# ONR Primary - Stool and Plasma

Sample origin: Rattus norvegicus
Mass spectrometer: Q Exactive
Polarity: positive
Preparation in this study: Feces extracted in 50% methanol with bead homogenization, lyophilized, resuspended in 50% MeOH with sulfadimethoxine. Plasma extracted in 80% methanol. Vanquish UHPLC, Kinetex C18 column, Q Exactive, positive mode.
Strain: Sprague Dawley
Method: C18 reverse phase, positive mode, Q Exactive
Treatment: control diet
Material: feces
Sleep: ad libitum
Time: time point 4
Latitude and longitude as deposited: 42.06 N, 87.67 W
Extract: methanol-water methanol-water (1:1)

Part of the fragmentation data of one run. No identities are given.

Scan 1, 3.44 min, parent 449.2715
- INTENSE: 449.2723
- MODERATE: 86.0973	395.2955
- FAINT: 70.0659	81.0709	107.0862	109.1018	120.0820	121.1011	390.8505

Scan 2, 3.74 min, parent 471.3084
- INTENSE: 180.1020	471.3137
- MODERATE: 86.0971	303.1706	345.1807	347.1610
- FAINT: 74.9855	89.9750	95.0291	279.0731

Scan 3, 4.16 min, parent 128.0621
- INTENSE: 128.0624
- MODERATE: 82.0659
- FAINT: 72.0813	86.9565	86.9643	105.0041	122.0195

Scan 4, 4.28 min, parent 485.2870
- INTENSE: 485.2853
- MODERATE: 467.2737
- FAINT: 62.0047	165.1634

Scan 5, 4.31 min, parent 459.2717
- INTENSE: 459.2687
- MODERATE: 69.0708	81.0706	95.0860	109.1016	441.2589
- FAINT: 119.0856	147.1170	159.1176	171.1168

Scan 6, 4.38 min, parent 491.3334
- INTENSE: 491.3352
- MODERATE: 82.9457
- FAINT: 95.0861	139.8805	163.1118	352.0757	414.2670	440.3550	485.0473

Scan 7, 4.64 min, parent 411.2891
- INTENSE: 411.2873
- MODERATE: 81.0706	95.0861	109.1018	113.0965	131.0858	145.1015	159.1167	253.1949	393.2785

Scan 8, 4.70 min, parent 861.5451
- INTENSE: 453.2587
- MODERATE: 417.2384	431.2761	435.2481	454.2613
- FAINT: 159.1170	213.1657	353.1068	355.2623	524.8786

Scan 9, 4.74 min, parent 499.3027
- INTENSE: 499.3007
- MODERATE: 90.9772	431.2769
- FAINT: 144.1381	207.0526	264.3077	453.2575

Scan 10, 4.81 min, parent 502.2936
- INTENSE: 502.2946
- FAINT: 59.0408	168.0480	267.1012	461.2204	485.2014

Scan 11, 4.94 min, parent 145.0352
- INTENSE: 122.0196
- MODERATE: 84.9604
- FAINT: 97.0082	117.0702	121.9663	145.0354

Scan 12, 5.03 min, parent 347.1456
- INTENSE: 180.1018	347.1470
- FAINT: 112.8951	168.0656	292.9093

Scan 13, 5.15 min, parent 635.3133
- INTENSE: 349.1438	367.1546
- MODERATE: 224.0596	242.0700	331.1358	456.2173	510.2283
- FAINT: 254.0710	350.1474	385.1428

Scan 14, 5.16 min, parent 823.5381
- INTENSE: 431.2467	449.2583
- MODERATE: 81.0706
- FAINT: 99.0577	111.9778	135.9567	140.0957	369.1107	413.2386	450.2612

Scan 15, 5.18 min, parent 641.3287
- INTENSE: 224.0660	337.1498
- MODERATE: 212.0660	315.1680	349.1506
- FAINT: 225.0694	338.1535	641.3290

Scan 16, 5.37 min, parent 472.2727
- INTENSE: 80.9485	413.2359	431.2466	449.2569	467.2681
- MODERATE: 432.2485	437.2638
- FAINT: 274.1211	395.2282	450.2600

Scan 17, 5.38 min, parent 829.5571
- INTENSE: 437.2632
- MODERATE: 435.2505	436.2522
- FAINT: 323.9249	339.2380	438.2674

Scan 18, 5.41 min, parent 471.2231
- INTENSE: 80.9485	435.2477
- MODERATE: 436.2514	447.2377	465.2534
- FAINT: 107.0862	413.2659	431.2493	448.2469	466.2571

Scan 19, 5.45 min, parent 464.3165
- INTENSE: 75.0270
- MODERATE: 92.0535	446.3090	464.3188
- FAINT: 93.0705	136.8351	146.1671	327.2693	355.2632	447.3114

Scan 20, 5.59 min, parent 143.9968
- INTENSE: 79.0186	84.9603	122.0195
- MODERATE: 88.0238	102.9708	120.9811	121.9664
- FAINT: 56.9656	97.0083	120.0240

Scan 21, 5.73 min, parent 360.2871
- INTENSE: 81.0705	95.0860	109.1014	360.2882
- MODERATE: 96.0893	110.1048	135.1168	136.1202	148.1202	162.1359

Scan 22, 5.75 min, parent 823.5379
- INTENSE: 431.2475	449.2575
- MODERATE: 413.2367	450.2628	467.2688
- FAINT: 395.2247	432.2508	448.2464

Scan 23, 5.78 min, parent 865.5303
- INTENSE: 80.9485
- MODERATE: 437.2628	473.2402
- FAINT: 82.9455	473.3181	474.2432

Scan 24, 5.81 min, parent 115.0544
- INTENSE: 72.9379	115.0546
- MODERATE: 69.0706	71.0298	74.9383	90.9481	97.0654
- FAINT: 56.9656	73.9381	108.9587

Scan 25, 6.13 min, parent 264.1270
- INTENSE: 241.1111	259.1222
- MODERATE: 56.9657
- FAINT: 59.9943	73.9064	207.2123	223.0988

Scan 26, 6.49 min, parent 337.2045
- INTENSE: 319.1951	337.2052
- MODERATE: 62.9825
- FAINT: 88.0846	95.0864	95.8642	238.8544	257.8883	319.2291

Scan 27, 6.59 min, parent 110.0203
- INTENSE: 87.0046
- MODERATE: 67.0550	88.0048	96.0099	97.0101
- FAINT: 55.0551	69.0707	72.9379	77.9993	81.0707

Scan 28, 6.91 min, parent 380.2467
- INTENSE: 339.2204	357.2309
- MODERATE: 321.2108	340.2231	375.2424
- FAINT: 87.0924	258.9204

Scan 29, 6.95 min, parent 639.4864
- INTENSE: 339.2206	357.2314
- MODERATE: 321.2094	340.2239
- FAINT: 375.2408	380.2480	542.4403	547.1688	639.4852

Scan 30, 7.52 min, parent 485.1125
- INTENSE: 485.1129
- FAINT: 51.9786	106.8963	211.2525	279.9393	446.3275	478.1113

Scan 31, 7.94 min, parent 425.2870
- INTENSE: 425.2865
- FAINT: 64.0364	86.1039	253.2846	400.9012

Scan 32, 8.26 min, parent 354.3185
- INTENSE: 79.0217	93.0371	95.0165	117.0733	131.0889
- MODERATE: 61.0114	71.0864	91.0580	313.2922	331.3019

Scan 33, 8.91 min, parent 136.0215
- INTENSE: 136.0217
- MODERATE: 109.0764
- FAINT: 58.0267	95.0607	106.1086	116.0758	119.0611

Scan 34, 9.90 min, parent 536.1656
- INTENSE: 167.0555	299.0616
- MODERATE: 91.0578	149.0453	239.0956	281.0524	300.0604	344.9761
- FAINT: 249.9533	520.5817

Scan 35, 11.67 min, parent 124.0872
- INTENSE: 124.0872
- FAINT: 84.0451

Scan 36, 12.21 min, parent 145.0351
- INTENSE: 122.0195
- MODERATE: 84.9603	121.9664
- FAINT: 97.0081	145.0353

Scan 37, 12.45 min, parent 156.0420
- INTENSE: 72.9378	113.9640	131.9744	156.0422
- MODERATE: 74.0971	90.9483	130.0630
- FAINT: 108.9587	114.9664	115.9643
